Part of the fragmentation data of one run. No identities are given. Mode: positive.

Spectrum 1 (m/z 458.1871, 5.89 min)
m/z	Intensity
117.0747	4.7
119.0771	5.4
126.0262	5.6
129.0569	4.9
133.0302	5.6
133.0623	4.2
140.0682	4.9
166.1303	7.7
197.0598	6.3
206.1197	5.8
210.1262	4.6
223.0178	4.9
238.1150	6.6
252.1479	5.8
272.1258	4.3
292.3008	4.4
303.2190	6.1
315.0152	4.4
319.1937	68.4
320.1940	18.4
320.2233	4.4
329.0525	4.9
335.1946	4.2
337.2023	100.0
338.2086	27.9
355.2127	15.3
397.3630	5.2
435.1772	5.0

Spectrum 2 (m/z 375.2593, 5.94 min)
m/z	Intensity
100.0794	15.6
105.0680	14.3
116.0723	13.5
126.0530	18.2
128.0472	16.4
129.1010	22.7
137.0473	12.4
139.1124	12.6
159.1141	13.8
184.0721	13.3
189.1156	13.8
217.1080	12.6
217.1579	12.9
245.1109	100.0
246.1123	12.4
271.2739	12.2
272.9594	15.2
273.1401	14.0
276.2670	15.4
279.2223	13.3
292.1377	12.4
295.2516	13.8
326.7379	17.5
327.2340	19.4
337.1982	19.2
351.3387	33.9
352.7683	13.8
366.2584	13.3

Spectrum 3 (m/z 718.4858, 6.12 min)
m/z	Intensity
158.9658	4.4
249.2366	4.2
253.2637	4.6
257.2721	5.4
264.9785	4.1
265.2472	4.0
268.2603	5.9
272.1096	4.3
282.2728	9.4
283.2755	6.0
296.1646	4.4
302.2617	16.1
302.3040	5.9
303.2694	7.2
304.2820	100.0
305.2516	4.9
305.2856	19.8
328.0979	5.3
337.2788	5.3
350.8743	4.6
353.1570	4.9
413.3083	4.8
423.2531	5.3
437.1934	31.3
438.1952	7.4
453.1747	5.3
460.2313	4.7
497.5775	5.3

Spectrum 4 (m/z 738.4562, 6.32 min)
m/z	Intensity
112.1103	6.3
184.0701	30.0
305.1367	6.3
322.2329	8.2
324.1378	6.7
327.3381	6.9
328.3137	9.7
337.1100	6.7
337.2055	6.5
338.1042	6.8
344.8968	6.9
379.1184	6.7
386.7276	6.9
392.3304	7.5
423.2200	6.5
437.1916	100.0
438.1932	22.1
439.1946	8.0
440.2050	7.6
452.2056	7.1
454.2953	6.5
457.9265	6.5
462.2332	7.9
469.1111	6.7
578.8616	7.2
613.2402	8.0
648.3876	6.3
703.0558	6.9

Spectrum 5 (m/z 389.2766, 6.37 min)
m/z	Intensity
94.0693	12.9
129.1407	10.5
133.1014	11.9
140.0768	10.1
149.0253	23.9
161.0529	9.6
169.0954	17.7
215.1355	10.6
245.1082	100.0
246.1111	16.8
260.2461	10.3
277.2164	9.8
282.3271	11.4
283.1729	10.0
301.1842	10.8
308.7418	16.3
312.3186	11.8
320.3276	10.9
324.7612	10.0
325.0515	11.1
325.1016	10.8
325.2558	18.0
340.7467	22.7
366.2701	10.9
379.3660	17.2
380.2693	10.0
380.3691	19.6
389.2719	19.3

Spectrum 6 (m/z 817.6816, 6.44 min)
m/z	Intensity
111.0833	6.3
145.9926	5.9
162.0786	6.2
183.9596	7.7
184.0713	100.0
185.0780	11.9
187.0544	5.9
325.2696	5.3
339.2381	5.3
361.2664	5.8
381.3434	7.3
407.1953	5.6
408.1788	7.0
417.0830	5.5
484.2310	9.2
500.2678	5.9
502.3375	5.6
518.2615	5.3
518.3316	13.0
519.3482	5.7
521.5479	5.4
545.0704	5.5
631.1755	5.9
634.5914	5.7
656.4661	6.0
661.1912	6.0
773.3497	5.9
814.8463	6.4

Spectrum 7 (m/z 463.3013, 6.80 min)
m/z	Intensity
104.1085	14.2
112.1138	11.5
127.0011	11.1
127.0728	10.9
147.0780	11.1
164.9232	13.8
184.0741	21.2
192.0715	11.5
195.0030	13.3
237.0580	11.9
237.1406	13.3
261.1544	12.1
266.7223	12.5
303.1780	11.5
322.3401	16.2
327.2413	12.1
337.2312	13.3
341.2260	12.1
353.2502	15.0
355.2184	12.5
363.3310	11.3
383.1496	11.5
390.1954	11.5
393.2250	11.1
394.3056	14.0
401.1568	10.9
419.2521	11.3
463.3025	100.0

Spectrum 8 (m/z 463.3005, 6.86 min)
m/z	Intensity
118.0943	9.7
125.0906	9.4
136.9310	10.8
141.1313	10.6
149.1367	12.7
154.9435	13.2
159.1160	9.9
167.0745	9.7
184.0675	10.1
196.1121	9.9
215.0842	11.0
242.2805	9.7
252.2205	10.1
253.0989	11.4
264.2991	12.8
285.2169	11.7
293.2090	9.7
296.1985	9.5
318.2446	11.2
329.1499	10.3
333.3513	9.7
334.3240	9.9
341.3028	11.6
342.2179	13.9
350.2226	10.1
361.2874	9.7
366.3305	9.5
463.3024	100.0

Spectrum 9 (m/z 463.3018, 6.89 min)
m/z	Intensity
110.0633	10.2
123.0800	12.6
129.1383	10.5
162.9582	9.2
173.0177	11.3
176.0626	11.5
191.0645	9.5
191.1139	9.8
191.1474	9.8
195.1919	12.8
201.1244	9.5
207.0771	10.6
223.0922	9.7
232.0799	12.9
244.1470	8.8
254.2738	9.3
261.1511	9.3
261.1833	10.3
277.2107	10.3
292.2920	14.9
344.2881	10.3
349.1447	9.2
361.3330	9.5
365.1256	9.8
373.2529	10.0
385.1812	9.5
457.2718	9.2
463.3027	100.0

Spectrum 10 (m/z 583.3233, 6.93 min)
m/z	Intensity
98.9866	19.8
123.1144	21.3
124.0832	14.4
135.1225	14.4
153.0882	14.7
155.0082	70.0
157.1062	15.6
184.0745	19.6
189.0335	14.7
191.1110	16.9
242.2814	100.0
243.2786	23.6
254.1468	16.2
267.2808	15.3
278.2235	14.7
286.3091	68.2
306.2767	14.2
308.7030	15.1
314.3042	19.6
316.2301	15.1
317.0652	14.4
331.2233	15.8
341.3018	38.7
342.3036	16.2
411.3701	17.3
423.3180	16.4
478.2303	16.4
523.3428	14.9

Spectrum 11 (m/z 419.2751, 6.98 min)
m/z	Intensity
129.0902	19.6
134.0915	10.7
134.9954	12.2
135.1178	12.6
149.0299	14.9
155.0060	15.7
156.0390	10.5
159.1186	10.9
161.1334	11.8
163.0112	11.2
184.0708	20.5
186.0334	10.9
186.0741	11.4
264.2709	12.8
292.1307	11.8
293.1373	11.2
305.1330	10.9
307.3142	13.0
320.2302	11.8
321.2010	17.4
331.2116	17.4
333.1652	11.2
337.2016	14.5
339.2293	11.6
347.2413	14.3
347.3413	18.4
394.2620	11.2
419.2729	100.0

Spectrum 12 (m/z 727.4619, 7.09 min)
m/z	Intensity
121.0617	8.6
132.1034	12.6
133.0825	13.3
171.1022	9.8
177.1099	8.5
184.0719	57.0
204.0787	9.1
210.1150	14.4
211.1219	10.3
217.1024	8.6
222.1373	8.9
289.1488	12.1
291.2225	12.3
292.2346	11.5
307.2173	8.6
357.3425	8.5
364.2869	8.8
369.1484	8.6
376.2677	8.8
389.2224	8.6
397.2487	8.5
420.1833	9.8
426.2073	9.7
427.3449	8.5
459.1914	14.2
587.5392	10.4
615.3597	8.6
727.4573	100.0

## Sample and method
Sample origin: Homo sapiens
Instrument: maXis
Run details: dose: pH 5.5; treatment: culture in medium at set pH; material: cystic fibrosis sputum; clinical group: cystic fibrosis
Dataset: WinCF pH Experiment Dec 2015
